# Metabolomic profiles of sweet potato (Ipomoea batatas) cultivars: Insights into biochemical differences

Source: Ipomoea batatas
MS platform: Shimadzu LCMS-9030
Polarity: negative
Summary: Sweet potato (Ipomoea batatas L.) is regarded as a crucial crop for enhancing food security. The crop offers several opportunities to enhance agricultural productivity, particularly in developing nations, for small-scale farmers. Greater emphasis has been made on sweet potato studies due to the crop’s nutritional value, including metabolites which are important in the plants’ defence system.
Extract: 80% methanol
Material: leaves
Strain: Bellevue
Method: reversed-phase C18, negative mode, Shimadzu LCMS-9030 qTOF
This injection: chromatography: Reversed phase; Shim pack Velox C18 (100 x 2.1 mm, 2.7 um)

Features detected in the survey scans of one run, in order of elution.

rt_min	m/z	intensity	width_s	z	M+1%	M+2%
3.34	383.049	8.7e2	2	-	-	-
3.35	728.154	3.4e3	7	-	-	-
3.35	804.230	2.0e3	5	-	-	-
3.35	443.058	1.7e3	8	-	-	-
3.35	453.131	9.8e2	5	-	-	-
3.35	519.113	1.5e3	5	1	46	-
3.35	353.281	1.3e3	3	-	-	-
3.35	527.142	1.0e3	5	-	-	-
3.36	842.210	1.3e3	4	-	-	-
3.36	353.587	9.3e2	2	-	-	-
3.36	413.045	9.0e2	10	-	-	-
3.36	554.119	8.4e2	5	-	-	-
3.37	353.311	8.5e2	1	-	-	-
3.37	591.116	1.1e3	6	-	-	-
3.37	665.173	9.6e2	2	-	-	-
3.37	841.207	2.7e3	5	-	-	-
3.37	411.128	1.0e3	4	-	-	-
3.38	606.140	9.4e2	4	-	-	-
3.38	320.086	9.3e2	4	-	-	-
3.38	353.175	8.5e2	4	-	-	-
3.38	389.065	1.2e3	14	-	-	-
3.39	400.099	1.2e3	2	-	-	-
3.39	353.626	9.0e2	2	-	-	-
3.39	191.034	8.4e2	2	-	-	-
3.39	467.160	2.9e3	6	1	32	-
3.39	427.089	1.7e3	5	-	-	-
3.40	287.056	1.3e3	7	-	-	-
3.40	509.131	3.0e3	5	1	27	-
3.40	609.148	2.5e3	5	-	-	-
3.40	641.154	2.1e3	6	-	-	-
3.40	873.197	8.7e2	4	-	-	-
3.40	443.193	2.5e3	4	-	-	-
3.41	416.084	1.1e3	13	-	-	-
3.41	413.167	9.7e2	8	-	-	-
3.41	355.061	9.4e2	3	-	-	-
3.41	695.184	3.6e3	4	1	39	-
3.41	459.151	1.4e3	7	-	-	-
3.41	739.205	1.1e3	3	-	-	-
3.42	293.124	8.5e2	10	-	-	-
3.42	409.076	1.7e3	5	-	-	-
